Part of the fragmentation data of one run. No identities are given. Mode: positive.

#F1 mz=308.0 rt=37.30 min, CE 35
strong (>30%): 201.9 244.0 265.8 280.0
medium (5-30%): 174.9 176.9 208.0 208.9 245.0 266.8 281.0
weak (<5%): 145.0 179.8 180.0 202.9 209.9 215.9 216.1 222.9 237.9 238.9 245.9

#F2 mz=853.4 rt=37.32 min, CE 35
strong (>30%): 678.4 678.6 678.9 679.4 679.6 700.2 707.5 812.1 812.5 826.4 836.3 838.7 839.9 840.9

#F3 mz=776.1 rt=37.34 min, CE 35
strong (>30%): 678.5 679.0 707.7 734.4 745.3 747.3 747.7 747.9
medium (5-30%): 732.3 748.2

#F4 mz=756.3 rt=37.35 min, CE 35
strong (>30%): 559.0 588.9 720.9
medium (5-30%): 279.0 311.0 312.2 323.1 325.1 340.6 340.9 419.1 523.1 541.0 541.9 553.4 559.9 560.1 690.7 691.0 721.7 722.0
weak (<5%): 590.2

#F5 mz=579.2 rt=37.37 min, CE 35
strong (>30%): 433.0
medium (5-30%): 287.0 434.0
weak (<5%): 262.9 367.2 549.2 549.7

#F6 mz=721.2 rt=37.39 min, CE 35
strong (>30%): 311.1 323.1 559.0
medium (5-30%): 291.1 325.1 327.0 335.1 341.0 345.0 347.0 365.1 401.1 419.1 443.1 505.1 523.1 540.9 541.2 588.9 690.9 701.8 703.1

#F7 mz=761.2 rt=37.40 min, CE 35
strong (>30%): 717.2 718.1 743.1
medium (5-30%): 675.2 676.1 713.1 719.3 744.1
weak (<5%): 359.0 385.0 385.2 403.0 695.4 699.2 700.1 718.9 730.9 731.1

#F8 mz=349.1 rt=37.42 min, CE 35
strong (>30%): 172.9 199.0 216.9 331.0
medium (5-30%): 154.9 177.0 199.9 287.0 302.9 332.0
weak (<5%): 173.9 174.1 218.0 288.0 330.2

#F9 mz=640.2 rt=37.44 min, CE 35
strong (>30%): 362.9 604.7
medium (5-30%): 345.0 363.9 605.7
weak (<5%): 313.0 586.2 586.5 622.2

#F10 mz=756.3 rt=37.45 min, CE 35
strong (>30%): 559.0 589.0 720.8
medium (5-30%): 311.1 323.1 325.1 340.9 419.1 522.9 523.2 541.0 560.0 590.0 690.9 721.8
weak (<5%): 279.1 291.1 335.2 353.0 443.0 505.1 691.9

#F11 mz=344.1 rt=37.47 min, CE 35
strong (>30%): 176.9 326.6
weak (<5%): 213.0 309.1 324.9 325.2 325.4

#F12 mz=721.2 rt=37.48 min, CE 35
strong (>30%): 311.0 323.0 559.0
medium (5-30%): 279.0 291.0 325.1 335.0 340.9 345.0 347.1 365.0 377.2 401.1 419.0 443.0 505.1 523.1 541.0 589.0 690.9 701.0
weak (<5%): 701.6

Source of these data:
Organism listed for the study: Lotus japonicus
Acquired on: LTQ-FT (Thermo Fisher Scientific)
Sample: ecotype: B-129; organism: Lotus japonicus; tissue: leaf
Data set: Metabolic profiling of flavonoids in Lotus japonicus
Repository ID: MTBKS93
